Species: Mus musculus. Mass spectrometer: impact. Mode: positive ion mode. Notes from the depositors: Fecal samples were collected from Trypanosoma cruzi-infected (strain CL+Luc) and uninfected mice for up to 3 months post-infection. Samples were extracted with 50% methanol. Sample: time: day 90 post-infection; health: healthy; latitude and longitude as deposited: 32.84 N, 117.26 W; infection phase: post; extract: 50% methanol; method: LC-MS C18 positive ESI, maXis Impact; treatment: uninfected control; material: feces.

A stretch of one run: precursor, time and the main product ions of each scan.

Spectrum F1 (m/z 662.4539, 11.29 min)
117.096 | 100
659.943 | 94
660.197 | 87
133.091 | 64
660.445 | 61
525.356 | 59
447.293 | 57
659.688 | 56
438.292 | 54
660.690 | 49
319.176 | 47
410.264 | 45
591.402 | 44
554.370 | 44
233.180 | 44
405.252 | 44
439.280 | 43
497.318 | 42
592.387 | 41
175.135 | 41
425.267 | 41
449.275 | 41

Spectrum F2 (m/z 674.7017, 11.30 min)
674.701 | 100
447.294 | 25
389.251 | 23
117.095 | 22
505.334 | 20
621.418 | 18
175.138 | 18
563.379 | 15
233.177 | 14
157.126 | 13
467.311 | 13
380.247 | 12
409.269 | 11
438.290 | 10
496.326 | 10
115.079 | 10
87.049 | 10
108.091 | 9
99.084 | 8
133.091 | 8
554.372 | 8
525.356 | 7

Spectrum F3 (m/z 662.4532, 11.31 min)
660.184 | 100
117.095 | 76
447.286 | 66
659.940 | 58
660.438 | 56
175.136 | 51
99.085 | 48
403.254 | 47
483.312 | 46
409.270 | 46
475.308 | 45
177.118 | 41
651.430 | 41
133.091 | 40
577.376 | 40
628.411 | 39
439.285 | 39
511.337 | 38
505.328 | 38
526.348 | 37
496.327 | 36
660.695 | 35

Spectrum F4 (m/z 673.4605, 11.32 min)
117.096 | 100
447.292 | 83
670.446 | 78
389.252 | 74
505.327 | 71
175.135 | 70
233.178 | 69
133.090 | 60
670.200 | 57
670.703 | 57
563.380 | 54
671.454 | 52
621.420 | 49
669.940 | 47
540.353 | 47
652.940 | 45
99.086 | 44
671.201 | 44
108.090 | 40
186.127 | 39
402.259 | 37
157.125 | 36

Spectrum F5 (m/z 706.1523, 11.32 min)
706.151 | 100
687.139 | 45
686.804 | 41
687.474 | 27
438.289 | 11
687.808 | 11
703.226 | 11
409.269 | 11
467.311 | 11
447.294 | 10
679.462 | 10
496.330 | 9
505.336 | 9
563.379 | 9
703.482 | 9
117.096 | 8
702.484 | 8
621.420 | 8
702.978 | 7
703.728 | 7
525.356 | 7
389.253 | 6

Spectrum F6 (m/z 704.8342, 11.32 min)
701.815 | 100
701.481 | 72
702.149 | 60
686.803 | 55
687.138 | 54
702.482 | 34
687.474 | 24
703.227 | 23
409.270 | 19
447.293 | 18
467.313 | 18
438.289 | 18
496.331 | 16
505.332 | 15
621.419 | 15
702.819 | 14
117.095 | 13
389.252 | 13
563.376 | 13
702.975 | 13
679.462 | 13
380.248 | 12

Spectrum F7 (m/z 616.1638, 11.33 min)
616.164 | 100
496.331 | 7
380.252 | 7
409.268 | 5
438.290 | 5
525.351 | 5
216.926 | 5
117.094 | 5
175.137 | 5
512.333 | 5
467.810 | 4
547.371 | 4
158.969 | 4
599.389 | 4
87.049 | 4
226.949 | 4
505.334 | 4
89.065 | 4
425.259 | 4
467.312 | 4
548.360 | 3
563.381 | 3

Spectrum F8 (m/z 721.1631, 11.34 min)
721.163 | 100
431.283 | 6
460.304 | 5
447.296 | 5
438.290 | 5
679.461 | 5
402.262 | 5
467.312 | 5
489.324 | 5
496.331 | 5
409.270 | 4
117.095 | 4
505.336 | 4
433.280 | 4
621.420 | 4
518.343 | 4
389.252 | 3
665.447 | 3
491.321 | 3
563.379 | 3
380.249 | 3
547.369 | 3

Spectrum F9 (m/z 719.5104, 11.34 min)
433.279 | 100
117.096 | 89
489.323 | 84
505.335 | 84
431.281 | 82
563.377 | 79
679.461 | 79
438.290 | 77
621.422 | 73
460.302 | 69
491.322 | 68
467.312 | 66
402.260 | 65
389.254 | 64
447.294 | 63
607.404 | 61
496.332 | 60
175.137 | 60
549.361 | 58
518.343 | 55
233.177 | 54
547.363 | 54

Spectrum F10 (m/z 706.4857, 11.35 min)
706.487 | 100
687.140 | 19
686.806 | 16
687.475 | 9
447.294 | 9
679.462 | 9
467.312 | 9
438.290 | 8
409.270 | 8
389.253 | 8
505.337 | 7
496.333 | 7
563.378 | 7
621.419 | 7
525.353 | 7
380.249 | 7
117.096 | 6
703.481 | 5
687.806 | 5
703.230 | 5
438.791 | 4
186.128 | 4

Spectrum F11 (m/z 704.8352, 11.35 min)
701.815 | 100
702.149 | 73
701.479 | 56
686.805 | 52
679.461 | 41
687.139 | 41
447.294 | 40
409.270 | 40
563.377 | 36
467.312 | 34
621.422 | 33
702.484 | 30
438.289 | 28
505.336 | 28
117.096 | 27
496.330 | 27
389.252 | 26
175.136 | 23
703.225 | 22
380.248 | 22
687.473 | 21
467.812 | 20

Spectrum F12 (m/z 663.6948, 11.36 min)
663.694 | 100
424.273 | 6
446.286 | 5
563.371 | 5
226.953 | 5
133.090 | 5
511.335 | 5
467.313 | 4
447.295 | 4
117.095 | 4
175.136 | 4
432.275 | 4
504.327 | 4
409.268 | 4
540.354 | 4
115.079 | 4
621.420 | 4
555.371 | 4
402.258 | 4
533.347 | 4
475.310 | 4
592.385 | 3

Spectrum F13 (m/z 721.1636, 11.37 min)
721.164 | 100
460.303 | 5
438.291 | 5
489.324 | 4
431.282 | 4
409.271 | 4
117.096 | 4
447.297 | 4
402.262 | 4
433.280 | 4
621.421 | 4
679.462 | 4
505.336 | 4
518.347 | 4
467.311 | 4
496.333 | 3
665.446 | 3
607.405 | 3
525.355 | 3
175.137 | 3
563.376 | 3
373.242 | 3

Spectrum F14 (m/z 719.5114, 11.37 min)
117.096 | 100
447.297 | 76
460.304 | 72
433.280 | 69
467.312 | 65
431.283 | 64
679.462 | 63
489.325 | 62
175.138 | 61
409.268 | 59
491.318 | 58
505.336 | 58
389.252 | 58
373.241 | 57
518.346 | 57
621.421 | 56
547.365 | 56
438.290 | 55
402.262 | 54
563.378 | 54
607.406 | 52
665.449 | 52

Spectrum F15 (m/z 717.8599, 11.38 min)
460.304 | 100
409.271 | 99
117.096 | 98
505.337 | 90
402.261 | 90
438.290 | 88
489.325 | 87
679.461 | 85
431.281 | 81
447.295 | 81
496.332 | 80
621.420 | 79
491.321 | 76
389.253 | 76
175.137 | 76
467.312 | 76
433.279 | 73
518.346 | 69
549.364 | 67
665.446 | 67
563.378 | 63
607.405 | 63

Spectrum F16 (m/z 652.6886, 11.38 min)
652.688 | 100
417.266 | 6
117.097 | 5
133.090 | 5
577.379 | 5
562.373 | 5
453.293 | 4
512.327 | 4
526.346 | 4
649.183 | 4
439.280 | 4
446.288 | 4
649.441 | 3
381.241 | 3
490.324 | 3
637.406 | 3
555.371 | 3
577.881 | 3
410.257 | 3
425.270 | 3
226.956 | 3
359.225 | 3

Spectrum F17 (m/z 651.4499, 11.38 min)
649.432 | 100
648.433 | 91
504.329 | 85
648.941 | 80
490.319 | 79
526.343 | 72
453.301 | 71
649.182 | 69
133.089 | 66
555.364 | 61
359.229 | 60
621.417 | 56
468.301 | 56
497.319 | 54
548.356 | 54
649.692 | 54
446.290 | 53
540.364 | 53
115.081 | 52
475.308 | 51
511.336 | 50
648.105 | 49

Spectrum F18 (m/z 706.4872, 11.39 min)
706.487 | 100
438.290 | 9
467.311 | 8
679.462 | 7
447.294 | 7
409.269 | 7
496.333 | 7
563.377 | 6
505.336 | 6
621.420 | 6
389.253 | 6
525.354 | 6
380.248 | 5
438.791 | 5
117.096 | 4
467.813 | 4
496.834 | 4
686.806 | 3
409.771 | 3
175.137 | 3
687.140 | 3
554.371 | 3

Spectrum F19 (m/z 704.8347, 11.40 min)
447.295 | 100
505.336 | 92
679.461 | 88
438.290 | 85
409.269 | 84
467.312 | 83
621.419 | 79
389.253 | 79
563.379 | 77
496.333 | 66
380.250 | 60
701.819 | 54
117.096 | 53
525.354 | 52
175.137 | 48
701.482 | 46
438.793 | 43
554.375 | 40
467.813 | 40
186.128 | 40
702.151 | 35
686.804 | 34

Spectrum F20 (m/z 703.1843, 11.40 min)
438.291 | 100
409.269 | 98
679.462 | 98
447.295 | 97
467.312 | 94
389.253 | 82
496.332 | 80
505.336 | 80
563.377 | 78
621.418 | 74
525.353 | 72
380.249 | 69
117.095 | 69
701.484 | 57
438.791 | 51
554.373 | 50
467.813 | 50
175.137 | 47
496.835 | 44
233.178 | 37
409.771 | 36
313.201 | 35

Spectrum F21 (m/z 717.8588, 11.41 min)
460.303 | 100
489.323 | 94
431.283 | 93
438.291 | 89
117.096 | 88
467.310 | 86
402.262 | 76
409.268 | 76
447.295 | 75
679.461 | 75
433.279 | 74
496.332 | 71
505.336 | 68
175.136 | 67
375.237 | 66
518.344 | 65
389.253 | 63
621.421 | 63
380.247 | 62
563.377 | 61
607.404 | 61
491.321 | 60

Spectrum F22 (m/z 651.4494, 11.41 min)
117.095 | 100
651.442 | 86
417.261 | 78
648.435 | 78
490.316 | 74
409.277 | 65
541.348 | 64
489.325 | 61
432.273 | 61
547.367 | 60
649.184 | 59
548.358 | 59
133.091 | 59
453.291 | 59
606.399 | 57
649.431 | 57
563.370 | 55
519.332 | 55
504.332 | 54
439.279 | 54
345.212 | 53
157.124 | 53

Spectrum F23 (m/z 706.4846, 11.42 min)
706.485 | 100
438.289 | 7
447.293 | 7
679.461 | 7
467.310 | 7
409.269 | 7
496.330 | 6
621.417 | 6
505.335 | 6
389.252 | 5
525.352 | 5
563.376 | 5
380.248 | 5
117.095 | 4
438.791 | 4
496.832 | 4
467.812 | 4
554.372 | 3
409.769 | 3
525.852 | 3
175.137 | 3
186.127 | 3

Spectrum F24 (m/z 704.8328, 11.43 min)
679.459 | 100
438.290 | 96
447.293 | 90
467.309 | 89
621.419 | 84
505.335 | 83
409.268 | 82
563.376 | 75
389.252 | 73
117.095 | 71
496.330 | 70
525.352 | 61
380.248 | 57
554.373 | 46
175.136 | 45
438.791 | 42
467.811 | 42
496.832 | 41
680.462 | 35
186.127 | 35
525.853 | 34
583.394 | 33

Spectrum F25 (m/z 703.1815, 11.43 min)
438.289 | 100
447.293 | 97
467.310 | 97
679.459 | 86
409.268 | 86
496.330 | 83
505.334 | 83
389.251 | 75
563.377 | 74
621.419 | 72
380.248 | 64
525.352 | 58
117.095 | 57
175.136 | 47
554.372 | 46
467.811 | 45
438.791 | 42
496.831 | 40
186.126 | 39
409.770 | 36
351.227 | 36
583.392 | 35

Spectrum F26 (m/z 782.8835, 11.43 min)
117.095 | 100
175.137 | 83
737.500 | 78
679.459 | 76
439.278 | 74
468.302 | 66
467.310 | 66
410.257 | 66
555.363 | 63
584.383 | 60
526.342 | 59
99.086 | 58
409.265 | 54
505.333 | 54
497.325 | 53
389.253 | 52
563.373 | 52
438.286 | 51
739.484 | 49
233.177 | 49
706.152 | 48
115.079 | 43

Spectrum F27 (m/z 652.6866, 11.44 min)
652.686 | 100
649.431 | 6
518.345 | 6
438.293 | 6
496.328 | 6
482.312 | 5
467.307 | 5
504.329 | 5
526.340 | 5
527.331 | 4
498.316 | 4
226.955 | 4
446.285 | 4
547.362 | 4
525.349 | 4
476.296 | 4
117.095 | 4
497.327 | 4
591.386 | 4
313.203 | 4
431.282 | 4
377.222 | 3

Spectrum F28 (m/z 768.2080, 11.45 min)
117.096 | 100
721.160 | 68
409.271 | 63
175.136 | 62
446.287 | 61
475.310 | 60
504.326 | 57
438.290 | 56
505.334 | 54
533.352 | 54
467.309 | 52
447.294 | 51
417.264 | 51
621.415 | 49
233.178 | 48
157.126 | 44
737.504 | 43
679.463 | 42
720.829 | 41
115.079 | 40
721.491 | 40
563.377 | 39

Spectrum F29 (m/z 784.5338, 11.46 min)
784.536 | 100
117.095 | 5
468.302 | 5
447.292 | 4
497.321 | 4
410.262 | 4
526.342 | 4
505.334 | 4
679.460 | 4
496.330 | 4
439.280 | 4
467.309 | 4
737.503 | 4
438.289 | 4
381.238 | 3
409.265 | 3
468.801 | 3
554.369 | 3
175.137 | 3
555.361 | 3
380.246 | 3
613.405 | 3

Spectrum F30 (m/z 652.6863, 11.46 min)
652.687 | 100
175.136 | 5
496.333 | 5
518.345 | 4
438.289 | 4
649.436 | 4
525.348 | 4
460.299 | 4
431.279 | 3
447.287 | 3
641.435 | 3
468.303 | 3
467.305 | 3
547.357 | 3
489.323 | 3
417.268 | 3
526.340 | 3
226.957 | 3
402.263 | 3
554.875 | 3
563.365 | 3
373.246 | 3

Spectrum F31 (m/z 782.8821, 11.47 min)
117.095 | 100
175.137 | 93
468.305 | 89
679.457 | 88
439.280 | 86
497.327 | 77
233.177 | 74
505.336 | 73
526.344 | 73
681.438 | 69
737.504 | 68
410.259 | 66
739.484 | 64
555.362 | 63
157.125 | 63
438.289 | 62
584.383 | 61
496.329 | 60
621.420 | 55
447.295 | 54
99.085 | 53
380.245 | 53

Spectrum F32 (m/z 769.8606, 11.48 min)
769.862 | 100
475.310 | 5
117.096 | 4
446.288 | 4
533.353 | 4
417.267 | 3
505.335 | 3
438.291 | 3
447.294 | 3
175.137 | 3
467.313 | 3
496.334 | 3
99.085 | 3
525.356 | 3
504.328 | 3
679.458 | 3
737.506 | 3
621.420 | 3
563.375 | 3
389.252 | 3
388.247 | 3
591.390 | 3

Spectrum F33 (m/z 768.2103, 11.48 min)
117.096 | 100
175.137 | 52
475.308 | 51
737.501 | 51
446.290 | 50
621.423 | 50
563.376 | 48
721.162 | 47
679.460 | 42
505.337 | 42
438.291 | 41
447.296 | 40
417.266 | 40
753.499 | 39
504.329 | 38
186.128 | 38
496.330 | 37
467.313 | 37
720.830 | 36
99.086 | 36
533.349 | 36
157.128 | 36

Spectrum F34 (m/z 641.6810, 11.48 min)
641.682 | 100
496.332 | 5
453.294 | 4
482.315 | 4
489.334 | 4
460.302 | 4
409.263 | 4
133.093 | 3
175.136 | 3
554.875 | 3
540.358 | 3
519.345 | 3
554.385 | 3
380.245 | 3
461.291 | 3
117.095 | 3
467.314 | 3
511.332 | 3
518.350 | 3
606.406 | 3
599.398 | 3
562.367 | 3

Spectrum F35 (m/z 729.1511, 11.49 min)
706.487 | 100
706.154 | 90
706.822 | 64
707.159 | 32
707.490 | 15
725.502 | 6
707.827 | 5
725.835 | 5

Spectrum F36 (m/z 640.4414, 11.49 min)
460.309 | 100
373.243 | 90
489.325 | 87
467.313 | 86
438.287 | 85
175.138 | 78
511.340 | 74
496.326 | 74
468.296 | 73
540.365 | 73
117.098 | 72
446.288 | 72
431.282 | 70
533.344 | 70
453.295 | 69
525.859 | 69
519.840 | 68
576.379 | 67
447.286 | 65
537.324 | 65
518.347 | 65
402.770 | 63

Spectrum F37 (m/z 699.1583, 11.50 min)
447.293 | 100
505.335 | 85
679.460 | 80
438.288 | 77
563.377 | 76
117.095 | 75
621.418 | 75
389.253 | 71
467.310 | 70
409.269 | 68
175.136 | 65
496.333 | 58
525.353 | 50
380.248 | 46
233.177 | 42
157.126 | 38
186.128 | 36
554.369 | 33
99.086 | 30
313.200 | 29
115.080 | 29
438.791 | 27

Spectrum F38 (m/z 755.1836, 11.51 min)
755.184 | 100
706.487 | 9
706.153 | 7
706.816 | 6
438.287 | 5
467.311 | 5
424.275 | 5
453.296 | 5
482.315 | 4
409.271 | 4
505.335 | 4
496.331 | 4
447.295 | 4
380.247 | 4
419.263 | 4
737.499 | 4
117.095 | 4
389.253 | 3
511.337 | 3
679.461 | 3
540.359 | 3
157.127 | 3

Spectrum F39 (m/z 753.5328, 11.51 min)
706.487 | 100
706.150 | 85
706.820 | 77
117.095 | 57
679.458 | 54
424.272 | 53
175.137 | 53
750.512 | 52
453.295 | 52
737.504 | 50
482.317 | 49
438.288 | 49
511.337 | 49
467.311 | 46
447.295 | 46
395.253 | 43
563.378 | 41
409.269 | 40
525.354 | 40
621.419 | 39
540.359 | 39
389.254 | 38

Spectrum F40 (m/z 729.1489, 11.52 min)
706.485 | 100
706.151 | 92
706.820 | 68
707.154 | 31
707.489 | 14
725.835 | 10
726.164 | 9
725.494 | 8
707.824 | 5
726.497 | 5

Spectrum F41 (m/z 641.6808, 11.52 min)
641.679 | 100
563.365 | 5
496.334 | 5
467.308 | 5
438.292 | 4
409.266 | 4
402.262 | 4
133.089 | 4
583.405 | 4
525.353 | 4
505.334 | 3
605.408 | 3
447.294 | 3
489.323 | 3
554.368 | 3
417.264 | 3
519.335 | 3
431.280 | 3
429.282 | 3
490.312 | 3
525.855 | 3
373.242 | 3

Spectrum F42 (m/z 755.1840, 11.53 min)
755.184 | 100
706.486 | 7
706.152 | 5
453.295 | 5
482.316 | 5
424.275 | 5
511.338 | 5
117.095 | 4
706.824 | 4
409.269 | 4
438.291 | 4
447.294 | 4
467.311 | 4
709.473 | 4
679.460 | 4
99.085 | 3
737.506 | 3
395.252 | 3
175.137 | 3
496.331 | 3
540.356 | 3
419.262 | 3

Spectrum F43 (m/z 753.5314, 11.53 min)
706.485 | 100
706.150 | 81
482.314 | 66
117.096 | 64
706.822 | 60
737.503 | 58
424.274 | 57
453.293 | 57
447.294 | 55
679.463 | 53
505.333 | 53
157.126 | 50
467.309 | 48
419.263 | 48
709.470 | 48
409.268 | 47
511.334 | 47
540.357 | 46
438.290 | 45
233.178 | 42
621.419 | 41
175.135 | 39

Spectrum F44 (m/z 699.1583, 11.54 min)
447.294 | 100
505.334 | 83
438.289 | 79
679.462 | 75
117.095 | 73
563.376 | 73
409.270 | 68
389.252 | 65
175.136 | 64
467.310 | 63
496.330 | 62
621.418 | 61
380.247 | 51
525.351 | 41
233.178 | 35
554.374 | 33
371.242 | 31
313.201 | 26
157.125 | 26
99.085 | 25
467.813 | 24
115.080 | 24

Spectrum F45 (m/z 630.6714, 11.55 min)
630.674 | 100
226.955 | 9
525.345 | 6
496.330 | 6
431.284 | 5
447.292 | 5
158.968 | 4
489.323 | 4
518.345 | 4
460.299 | 3
409.271 | 3
541.346 | 3
628.412 | 3
468.804 | 3
548.351 | 3
409.770 | 3
461.289 | 3
402.260 | 3
595.358 | 3
627.413 | 2
90.983 | 2
547.371 | 2

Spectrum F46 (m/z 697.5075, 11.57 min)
447.294 | 100
438.291 | 96
117.096 | 94
467.310 | 86
409.269 | 80
175.136 | 75
505.337 | 70
563.378 | 65
389.253 | 65
496.332 | 63
525.352 | 59
679.464 | 58
380.248 | 54
621.423 | 50
467.814 | 44
233.177 | 40
554.377 | 38
678.210 | 36
186.128 | 34
351.228 | 34
678.454 | 34
157.127 | 32

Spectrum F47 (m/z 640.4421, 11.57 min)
496.334 | 100
505.321 | 84
496.832 | 76
175.135 | 75
525.358 | 73
592.892 | 71
447.289 | 65
409.275 | 63
489.321 | 61
438.289 | 57
389.242 | 56
380.247 | 55
554.372 | 55
349.183 | 52
437.288 | 50
454.291 | 50
592.384 | 49
621.895 | 48
409.774 | 48
563.350 | 48
313.200 | 45
621.419 | 45

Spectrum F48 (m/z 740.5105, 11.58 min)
740.511 | 100
737.504 | 7
721.165 | 6
467.311 | 6
720.829 | 6
438.291 | 5
117.095 | 5
431.282 | 5
721.497 | 5
525.354 | 5
409.270 | 5
433.279 | 5
489.325 | 5
496.333 | 4
380.249 | 4
447.295 | 4
402.265 | 4
460.300 | 4
175.137 | 4
489.825 | 4
505.334 | 4
389.252 | 4

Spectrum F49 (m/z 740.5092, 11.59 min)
740.511 | 100
737.501 | 6
489.328 | 5
438.289 | 5
402.261 | 5
460.304 | 5
117.095 | 5
409.271 | 5
467.312 | 4
431.280 | 4
518.347 | 4
496.334 | 4
720.827 | 4
380.248 | 4
433.280 | 4
679.460 | 4
721.163 | 3
489.826 | 3
175.136 | 3
723.485 | 3
525.352 | 3
721.497 | 3

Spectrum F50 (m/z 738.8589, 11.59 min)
431.281 | 100
117.096 | 97
735.838 | 95
489.324 | 89
467.312 | 82
447.294 | 81
409.272 | 81
563.376 | 79
505.335 | 75
491.323 | 74
389.253 | 73
518.348 | 70
496.333 | 69
438.294 | 68
402.262 | 67
735.501 | 67
433.280 | 64
460.303 | 61
679.460 | 61
175.137 | 60
736.499 | 58
736.743 | 58

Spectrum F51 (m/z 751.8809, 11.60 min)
424.276 | 100
453.297 | 95
117.096 | 94
482.316 | 86
467.311 | 79
511.338 | 78
496.333 | 78
395.255 | 78
438.291 | 78
706.153 | 73
409.269 | 72
706.490 | 71
737.502 | 70
419.264 | 69
540.361 | 68
621.423 | 66
679.462 | 64
447.295 | 64
505.334 | 61
569.381 | 59
380.247 | 59
175.137 | 57

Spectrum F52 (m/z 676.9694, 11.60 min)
117.096 | 100
674.453 | 94
676.965 | 91
674.705 | 88
439.281 | 80
497.325 | 71
133.090 | 70
468.302 | 67
373.241 | 66
409.269 | 64
612.409 | 61
563.379 | 56
467.317 | 54
447.296 | 50
570.375 | 50
613.398 | 49
468.810 | 49
410.259 | 48
526.346 | 48
489.316 | 47
511.333 | 47
675.450 | 46

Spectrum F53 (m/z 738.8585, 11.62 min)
438.291 | 100
489.324 | 94
431.281 | 82
496.330 | 81
117.095 | 79
518.348 | 78
460.301 | 76
433.281 | 73
409.269 | 73
447.295 | 73
505.335 | 70
467.311 | 66
547.363 | 66
621.417 | 65
723.484 | 64
679.462 | 63
175.137 | 62
665.445 | 61
736.742 | 60
563.375 | 60
736.987 | 57
491.321 | 55

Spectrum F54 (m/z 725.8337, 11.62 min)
725.835 | 100
706.487 | 38
706.153 | 33
706.821 | 22
438.290 | 9
707.154 | 9
409.268 | 9
467.312 | 8
496.332 | 7
679.463 | 7
525.352 | 7
117.096 | 6
380.249 | 6
389.254 | 6
447.293 | 6
621.420 | 6
563.375 | 6
505.336 | 5
467.813 | 5
438.794 | 4
186.127 | 4
175.136 | 4

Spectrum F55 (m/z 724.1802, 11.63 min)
721.162 | 100
720.825 | 68
721.497 | 65
706.151 | 60
706.486 | 59
721.830 | 33
706.822 | 28
467.310 | 22
679.460 | 20
438.290 | 20
505.335 | 19
447.295 | 18
409.269 | 16
389.254 | 16
621.420 | 15
563.378 | 15
722.167 | 14
525.351 | 14
117.096 | 13
496.334 | 13
175.136 | 11
380.249 | 11

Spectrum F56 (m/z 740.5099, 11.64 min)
740.510 | 100
438.290 | 5
737.500 | 5
489.324 | 5
518.345 | 4
431.281 | 4
117.096 | 4
460.303 | 4
496.332 | 4
723.490 | 4
447.292 | 4
409.269 | 4
467.312 | 4
402.261 | 4
679.461 | 4
547.366 | 3
433.276 | 3
186.128 | 3
505.334 | 3
491.321 | 3
665.443 | 3
460.804 | 3

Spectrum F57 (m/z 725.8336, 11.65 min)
725.834 | 100
706.150 | 15
706.485 | 15
438.291 | 9
409.268 | 8
706.823 | 8
467.311 | 7
496.330 | 6
447.294 | 6
389.252 | 6
505.336 | 6
563.376 | 6
679.461 | 6
525.352 | 5
621.419 | 5
380.248 | 5
117.095 | 5
175.137 | 5
467.812 | 4
409.771 | 4
438.790 | 4
496.832 | 4

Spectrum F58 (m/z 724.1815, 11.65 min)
721.162 | 100
706.486 | 67
721.496 | 66
706.151 | 65
438.290 | 62
720.826 | 57
679.461 | 54
447.294 | 53
496.332 | 53
467.309 | 52
409.269 | 47
621.419 | 47
505.336 | 41
380.250 | 41
525.353 | 39
563.377 | 37
706.821 | 34
117.096 | 34
389.251 | 33
721.829 | 29
175.136 | 28
467.812 | 27

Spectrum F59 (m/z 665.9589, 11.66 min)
665.956 | 100
226.955 | 73
663.691 | 62
663.445 | 60
117.094 | 58
438.282 | 51
446.287 | 47
663.943 | 47
453.293 | 46
409.270 | 46
504.329 | 45
417.268 | 44
511.330 | 42
583.395 | 42
475.308 | 39
133.091 | 39
175.136 | 38
403.253 | 38
664.442 | 38
505.336 | 38
490.315 | 38
419.260 | 37

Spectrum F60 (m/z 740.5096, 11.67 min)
740.509 | 100
467.309 | 5
431.282 | 5
409.269 | 5
489.323 | 4
460.303 | 4
737.503 | 4
438.290 | 4
496.331 | 4
679.459 | 4
505.335 | 4
117.095 | 4
525.351 | 3
447.295 | 3
389.252 | 3
518.345 | 3
402.260 | 3
723.486 | 3
491.319 | 3
175.136 | 3
380.248 | 3
433.278 | 3
